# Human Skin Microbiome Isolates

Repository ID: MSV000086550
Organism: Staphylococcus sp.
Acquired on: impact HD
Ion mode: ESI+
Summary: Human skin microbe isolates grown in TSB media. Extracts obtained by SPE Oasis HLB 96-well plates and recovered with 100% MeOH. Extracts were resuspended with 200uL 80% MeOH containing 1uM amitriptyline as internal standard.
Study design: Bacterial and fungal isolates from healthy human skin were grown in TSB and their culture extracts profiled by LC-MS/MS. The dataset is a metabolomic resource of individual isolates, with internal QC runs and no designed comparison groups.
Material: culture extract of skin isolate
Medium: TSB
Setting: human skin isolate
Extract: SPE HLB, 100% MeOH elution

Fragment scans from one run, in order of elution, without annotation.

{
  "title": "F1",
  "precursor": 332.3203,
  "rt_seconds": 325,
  "ions": {"86.0235": 3,"91.0196": 92,"92.0234": 6,"240.2516": 100,"241.2553": 25,"332.3199": 80}
}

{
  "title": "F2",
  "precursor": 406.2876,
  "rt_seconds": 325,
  "ions": {"70.0299": 7,"86.0615": 6,"109.0708": 9,"119.0183": 12,"123.0136": 20,"130.9707": 7,"132.0723": 5,"133.0769": 5,"136.0478": 100,"137.0516": 14,"147.0142": 12,"153.0740": 8,"155.0165": 21,"165.0300": 68,"182.0573": 27,"197.1030": 6,"211.1230": 11,"283.2513": 8,"284.2521": 7,"285.2576": 7,"298.2732": 9,"299.2690": 6,"390.2485": 5,"403.3203": 47,"404.2766": 6,"404.3238": 23}
}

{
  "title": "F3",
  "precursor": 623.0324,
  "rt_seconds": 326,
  "ions": {"125.9616": 4,"269.9223": 5,"274.9186": 4,"287.9347": 4,"289.9299": 7,"290.9145": 5,"291.9245": 5,"311.9357": 5,"331.9417": 14,"333.9398": 4,"351.9515": 9,"353.9446": 4,"373.9567": 4,"391.9658": 4,"393.9621": 25,"395.9576": 4,"413.9702": 15,"415.9644": 15,"455.9829": 22,"457.9800": 7,"475.9893": 26,"477.9847": 42,"478.9792": 4,"540.0037": 100,"541.0068": 11,"558.0150": 37,"623.0315": 85}
}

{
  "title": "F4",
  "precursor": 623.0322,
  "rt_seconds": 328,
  "ions": {"125.9621": 4,"269.9225": 4,"274.9187": 5,"287.9334": 5,"289.9301": 9,"290.9158": 5,"291.9245": 5,"309.9389": 4,"311.9363": 4,"329.9494": 4,"331.9435": 13,"333.9390": 5,"351.9497": 12,"353.9486": 5,"373.9565": 6,"393.9636": 26,"395.9606": 5,"413.9699": 15,"415.9659": 14,"455.9829": 23,"457.9803": 9,"475.9890": 26,"477.9851": 41,"478.9798": 4,"540.0042": 100,"541.0060": 10,"558.0151": 37,"623.0322": 86}
}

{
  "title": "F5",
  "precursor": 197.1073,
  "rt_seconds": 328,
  "ions": {"70.0264": 30,"72.0418": 9,"80.0103": 5,"98.0261": 43,"99.0584": 5,"100.0430": 14,"111.9964": 6,"124.0817": 30,"141.1112": 14,"152.0835": 5,"153.0396": 20,"154.0475": 100,"155.0498": 7,"169.1092": 24,"195.0930": 4,"197.1066": 32}
}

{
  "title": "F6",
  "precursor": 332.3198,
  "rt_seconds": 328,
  "ions": {"91.0196": 100,"92.0233": 7,"119.0533": 4,"128.0807": 5,"167.0581": 4,"168.0564": 4,"240.2517": 82,"241.2533": 27,"242.2596": 6,"332.3204": 80}
}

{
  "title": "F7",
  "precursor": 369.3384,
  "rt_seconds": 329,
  "ions": {"70.0255": 4,"86.0611": 39,"128.0779": 56,"129.0806": 7,"130.9738": 6,"145.1064": 100,"146.1092": 12,"148.9856": 4,"270.2641": 4,"310.2989": 11,"311.3019": 4,"327.3257": 9,"328.3307": 3}
}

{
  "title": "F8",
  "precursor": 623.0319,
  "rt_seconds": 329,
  "ions": {"125.9622": 4,"269.9220": 5,"287.9325": 5,"289.9305": 7,"290.9147": 5,"291.9249": 4,"311.9354": 5,"329.9450": 5,"331.9428": 11,"333.9371": 4,"351.9492": 8,"353.9465": 5,"371.9587": 4,"373.9555": 3,"391.9680": 3,"393.9628": 22,"395.9594": 4,"413.9707": 15,"415.9652": 15,"455.9826": 18,"457.9775": 6,"475.9885": 21,"477.9850": 42,"478.9860": 4,"540.0038": 100,"541.0066": 9,"558.0143": 34,"623.0313": 79}
}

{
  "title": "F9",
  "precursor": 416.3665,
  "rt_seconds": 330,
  "ions": {"283.2502": 12,"284.2530": 4,"297.2660": 100,"298.2692": 27,"299.2729": 3,"416.3667": 8}
}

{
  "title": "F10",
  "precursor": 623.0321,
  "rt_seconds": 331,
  "ions": {"267.9260": 4,"269.9215": 6,"287.9322": 5,"289.9295": 9,"290.9148": 6,"291.9240": 4,"311.9369": 4,"329.9464": 5,"331.9423": 14,"333.9381": 4,"351.9499": 10,"352.9357": 4,"353.9475": 5,"373.9546": 4,"391.9679": 4,"393.9632": 25,"395.9595": 5,"413.9706": 16,"415.9650": 12,"455.9819": 21,"457.9783": 7,"475.9892": 22,"477.9844": 40,"478.9851": 4,"540.0038": 100,"541.0065": 10,"558.0159": 31,"623.0319": 82}
}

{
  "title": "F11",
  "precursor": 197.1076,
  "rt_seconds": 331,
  "ions": {"70.0261": 40,"72.0425": 15,"98.0259": 55,"100.0418": 16,"124.0814": 45,"137.0435": 11,"141.1109": 15,"153.0420": 12,"154.0466": 100,"155.0513": 13,"169.1089": 27,"180.0796": 5,"195.0887": 5,"197.1066": 40}
}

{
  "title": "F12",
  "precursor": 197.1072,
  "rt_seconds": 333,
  "ions": {"70.0266": 58,"72.0415": 24,"98.0270": 49,"100.0444": 10,"124.0821": 32,"126.0470": 7,"137.0446": 5,"141.1121": 14,"153.0388": 23,"154.0476": 100,"155.0493": 7,"169.1093": 31,"170.1071": 4,"180.0775": 9,"181.0542": 4,"195.0900": 6,"197.1071": 26}
}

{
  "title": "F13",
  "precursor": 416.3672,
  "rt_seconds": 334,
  "ions": {"119.0544": 4,"283.2500": 55,"284.2512": 15,"297.2650": 100,"298.2697": 24,"416.3627": 7}
}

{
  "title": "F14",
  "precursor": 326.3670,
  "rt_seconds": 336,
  "ions": {"184.1855": 3,"186.1995": 24,"187.2021": 4,"326.3669": 100}
}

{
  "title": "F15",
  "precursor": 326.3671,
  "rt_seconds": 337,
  "ions": {"184.1845": 3,"186.1996": 27,"187.2027": 4,"326.3669": 100}
}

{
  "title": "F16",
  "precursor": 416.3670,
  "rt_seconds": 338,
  "ions": {"88.0407": 4,"114.0600": 9,"132.0734": 72,"133.0765": 7,"150.0859": 8,"311.2822": 100,"312.2852": 30,"416.3667": 20}
}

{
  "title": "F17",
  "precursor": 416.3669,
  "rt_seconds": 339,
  "ions": {"70.0268": 3,"88.0399": 4,"114.0609": 9,"132.0734": 89,"133.0766": 6,"150.0855": 6,"311.2824": 100,"312.2861": 32,"416.3665": 20}
}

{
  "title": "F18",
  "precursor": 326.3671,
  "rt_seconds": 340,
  "ions": {"184.1832": 3,"186.1996": 23,"187.2029": 4,"326.3671": 100}
}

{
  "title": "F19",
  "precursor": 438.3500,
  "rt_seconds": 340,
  "ions": {"86.0600": 3,"88.0374": 2,"132.0742": 56,"133.0773": 4,"145.0738": 2,"211.1258": 4,"223.0327": 2,"309.2672": 7,"327.1998": 3,"340.3095": 3,"379.2725": 3,"395.1580": 18,"396.1606": 5,"398.2387": 10,"399.2339": 2,"438.3489": 100}
}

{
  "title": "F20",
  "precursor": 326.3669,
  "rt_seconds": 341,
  "ions": {"184.1843": 3,"186.1995": 29,"187.2029": 5,"326.3670": 100}
}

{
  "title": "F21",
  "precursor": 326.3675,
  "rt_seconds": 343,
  "ions": {"184.1836": 2,"186.1997": 30,"187.2030": 4,"238.0923": 1,"326.3668": 100}
}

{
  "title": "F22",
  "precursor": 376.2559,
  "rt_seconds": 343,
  "ions": {"86.0249": 14,"91.0191": 4,"117.0391": 22,"118.0424": 3,"119.0550": 59,"120.0542": 15,"129.0399": 4,"131.0561": 13,"133.0037": 4,"143.0595": 3,"145.0742": 100,"146.0781": 15,"159.0912": 53,"160.0951": 8,"185.1105": 7,"376.2536": 5}
}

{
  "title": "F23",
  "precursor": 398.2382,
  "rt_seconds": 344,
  "ions": {"107.0534": 2,"116.0363": 1,"131.0571": 2,"297.2696": 2,"398.2373": 100}
}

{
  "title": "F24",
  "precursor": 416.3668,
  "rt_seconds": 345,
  "ions": {"70.0272": 5,"88.0418": 4,"114.0612": 8,"132.0741": 78,"133.0767": 9,"150.0867": 6,"309.1117": 4,"311.2823": 100,"312.2862": 31,"416.3649": 19}
}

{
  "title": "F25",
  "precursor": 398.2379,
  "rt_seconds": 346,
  "ions": {"159.0918": 3,"171.0931": 4,"217.0883": 4,"254.1396": 4,"283.2467": 6,"398.2365": 100}
}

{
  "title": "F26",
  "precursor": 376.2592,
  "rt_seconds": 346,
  "ions": {"86.0242": 19,"103.0225": 4,"104.0210": 4,"105.0364": 5,"115.0242": 3,"117.0390": 27,"119.0551": 99,"120.0512": 46,"121.0529": 5,"131.0580": 7,"132.0614": 4,"133.0015": 3,"133.0729": 7,"145.0744": 100,"146.0782": 11,"148.9855": 4,"149.0300": 3,"150.0318": 5,"159.0918": 35,"160.0974": 5,"166.0618": 7,"173.0717": 3,"185.1147": 3,"187.1266": 11,"190.1018": 4,"204.1535": 16,"230.1372": 3,"376.2547": 9}
}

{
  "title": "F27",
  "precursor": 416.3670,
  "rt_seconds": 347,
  "ions": {"88.0411": 5,"114.0603": 6,"119.0551": 5,"132.0734": 65,"133.0747": 6,"150.0867": 12,"311.2810": 100,"312.2884": 20,"313.2925": 5,"416.3672": 10}
}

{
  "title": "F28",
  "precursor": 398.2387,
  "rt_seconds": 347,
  "ions": {"84.0447": 5,"131.0587": 5,"159.0906": 7,"217.0894": 7,"231.0579": 4,"283.2476": 13,"297.2613": 6,"311.2823": 8,"340.3470": 6,"398.2380": 100}
}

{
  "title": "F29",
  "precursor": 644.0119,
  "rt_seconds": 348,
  "ions": {"255.2146": 15,"256.2164": 7,"283.2485": 100,"284.2526": 26,"311.2783": 11,"312.2920": 8,"398.2338": 7,"640.5875": 9,"641.5913": 9,"644.0081": 15}
}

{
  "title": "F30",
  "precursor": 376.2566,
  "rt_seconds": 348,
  "ions": {"86.0245": 16,"91.0195": 9,"117.0391": 34,"118.0431": 5,"119.0550": 99,"120.0523": 54,"121.0536": 9,"130.0495": 4,"131.0583": 8,"133.0734": 23,"145.0379": 4,"145.0741": 100,"146.0779": 13,"159.0914": 47,"160.0963": 6,"166.0614": 11,"167.0635": 6,"173.0728": 7,"185.1062": 4,"187.1264": 10,"190.1025": 7,"202.0993": 4,"204.1518": 10,"205.1592": 4,"230.1340": 3,"374.2955": 4,"376.2571": 8}
}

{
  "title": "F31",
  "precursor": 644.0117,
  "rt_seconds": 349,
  "ions": {"86.0595": 5,"226.1010": 6,"255.2177": 19,"283.2488": 100,"284.2512": 25,"311.2831": 23,"472.2288": 6,"640.5896": 10,"641.3705": 6,"641.5943": 10,"644.0077": 9}
}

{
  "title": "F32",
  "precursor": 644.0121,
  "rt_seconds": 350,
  "ions": {"183.1258": 6,"187.0641": 7,"255.2160": 19,"256.2214": 5,"283.2504": 100,"284.2515": 30,"307.0967": 5,"311.2828": 30,"312.2845": 7,"363.1653": 5,"447.2103": 5,"640.5819": 12,"641.5881": 8,"644.0119": 10}
}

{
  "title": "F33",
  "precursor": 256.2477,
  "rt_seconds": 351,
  "ions": {"83.0480": 3,"88.0399": 8,"102.0589": 15,"107.0522": 3,"125.0446": 2,"148.9847": 4,"195.0944": 4,"200.1810": 3,"256.2471": 100}
}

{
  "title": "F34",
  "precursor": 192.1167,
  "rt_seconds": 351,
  "ions": {"77.0023": 5,"79.0168": 20,"91.0190": 6,"103.0209": 27,"105.0375": 100,"106.0442": 5,"107.0170": 10,"135.0143": 10}
}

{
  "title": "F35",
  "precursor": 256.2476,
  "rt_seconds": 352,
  "ions": {"69.0311": 5,"83.0482": 4,"88.0410": 11,"91.0182": 6,"95.0508": 4,"97.0323": 4,"97.0679": 4,"102.0574": 15,"116.0759": 5,"130.0953": 8,"135.0874": 4,"195.0900": 5,"254.1404": 4,"256.2469": 100}
}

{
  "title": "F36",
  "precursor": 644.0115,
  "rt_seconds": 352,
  "ions": {"229.1359": 5,"255.2162": 19,"256.2210": 8,"283.2484": 100,"284.2537": 31,"285.2540": 6,"311.2815": 34,"312.2843": 11,"434.2649": 5,"500.4830": 5,"640.5792": 10,"641.5943": 6,"644.0182": 5}
}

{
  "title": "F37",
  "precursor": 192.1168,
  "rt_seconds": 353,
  "ions": {"79.0164": 9,"91.0190": 5,"103.0211": 28,"105.0376": 100,"107.0177": 5,"135.0157": 13,"135.0614": 4}
}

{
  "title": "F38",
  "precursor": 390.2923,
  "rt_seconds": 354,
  "ions": {"103.0214": 5,"120.0506": 100,"121.0539": 11,"131.0205": 4,"149.0335": 4,"166.0621": 27,"167.0650": 4}
}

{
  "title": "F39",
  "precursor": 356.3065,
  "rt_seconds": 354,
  "ions": {"69.0321": 6,"71.0480": 5,"81.0341": 9,"83.0509": 4,"85.0641": 4,"86.0612": 82,"87.0637": 11,"91.0208": 11,"95.0524": 10,"96.0556": 5,"109.0679": 8,"123.0890": 4,"130.0366": 4,"132.0730": 100,"133.0756": 6,"144.0612": 4,"268.2861": 14}
}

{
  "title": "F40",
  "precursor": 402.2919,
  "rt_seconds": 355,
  "ions": {"95.0523": 3,"103.0197": 4,"120.0507": 60,"121.0713": 3,"145.0726": 3,"149.0336": 5,"166.0621": 19,"283.2510": 6,"311.2824": 36,"312.2866": 8,"331.2010": 3,"400.2718": 100}
}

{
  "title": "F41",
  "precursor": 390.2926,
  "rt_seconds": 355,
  "ions": {"103.0214": 6,"120.0506": 100,"121.0541": 12,"166.0621": 27}
}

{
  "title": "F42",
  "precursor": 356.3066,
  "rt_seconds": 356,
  "ions": {"81.0343": 4,"86.0602": 100,"87.0637": 7,"91.0192": 12,"95.0508": 11,"109.0693": 4,"132.0728": 52,"268.2856": 10}
}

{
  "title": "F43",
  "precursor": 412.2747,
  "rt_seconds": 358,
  "ions": {"105.0387": 3,"119.0550": 3,"120.0503": 9,"132.0750": 7,"133.0335": 4,"141.1115": 5,"145.0732": 3,"153.0776": 11,"166.0673": 6,"169.1081": 6,"181.0733": 6,"197.1059": 8,"213.1024": 3,"215.1159": 6,"299.2458": 3,"311.2822": 100,"312.2872": 25}
}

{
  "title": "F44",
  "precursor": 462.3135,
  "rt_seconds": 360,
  "ions": {"225.0269": 3,"299.0572": 3,"341.2960": 4,"350.1878": 16,"459.3513": 5,"460.2713": 11,"460.3521": 4,"462.3148": 100}
}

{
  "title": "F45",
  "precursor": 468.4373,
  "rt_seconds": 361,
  "ions": {"85.0300": 4,"102.0589": 17,"311.2823": 59,"312.2852": 15,"328.3085": 13,"368.3427": 100,"369.3478": 37,"370.3473": 4,"468.4364": 37}
}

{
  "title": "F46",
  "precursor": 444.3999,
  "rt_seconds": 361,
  "ions": {"311.2826": 100,"312.2859": 32,"325.2992": 12,"326.3024": 4,"444.3976": 8}
}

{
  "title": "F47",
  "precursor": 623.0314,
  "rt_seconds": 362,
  "ions": {"125.9622": 4,"269.9244": 4,"289.9288": 7,"290.9131": 4,"291.9240": 4,"311.9348": 4,"329.9464": 4,"331.9436": 12,"351.9511": 9,"353.9461": 5,"371.9582": 4,"373.9558": 5,"393.9632": 23,"395.9585": 4,"413.9698": 14,"415.9664": 14,"455.9830": 19,"457.9782": 6,"475.9889": 25,"477.9851": 39,"540.0034": 100,"541.0088": 8,"558.0150": 32,"623.0313": 80}
}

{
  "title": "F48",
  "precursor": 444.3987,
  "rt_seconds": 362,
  "ions": {"311.2829": 100,"312.2856": 25,"313.2893": 3,"325.2982": 11,"326.3017": 4,"444.3976": 6}
}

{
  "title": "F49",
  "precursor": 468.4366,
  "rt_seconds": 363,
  "ions": {"102.0576": 16,"123.0880": 4,"146.0348": 3,"311.2823": 68,"312.2854": 22,"328.3083": 14,"368.3426": 100,"369.3462": 26,"370.3518": 3,"468.4355": 46}
}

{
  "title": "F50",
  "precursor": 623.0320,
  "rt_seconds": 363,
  "ions": {"125.9614": 4,"269.9218": 5,"287.9349": 4,"289.9292": 9,"290.9128": 5,"291.9241": 4,"329.9459": 5,"331.9438": 13,"333.9379": 5,"349.9550": 4,"351.9491": 11,"352.9365": 4,"353.9471": 5,"373.9555": 4,"391.9669": 4,"393.9631": 22,"395.9605": 5,"413.9699": 14,"415.9659": 16,"455.9830": 22,"457.9784": 7,"475.9903": 24,"477.9853": 38,"478.9800": 4,"540.0043": 100,"541.0081": 9,"558.0144": 35,"623.0320": 86}
}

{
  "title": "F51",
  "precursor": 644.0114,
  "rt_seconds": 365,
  "ions": {"255.2161": 37,"256.2208": 7,"283.2033": 4,"283.2498": 100,"284.2522": 27,"285.2533": 4,"311.2800": 25,"312.2857": 14,"367.2727": 4,"545.2705": 4,"640.3962": 15,"640.5890": 10,"641.4184": 21,"641.5854": 13,"642.4138": 10,"644.0101": 6}
}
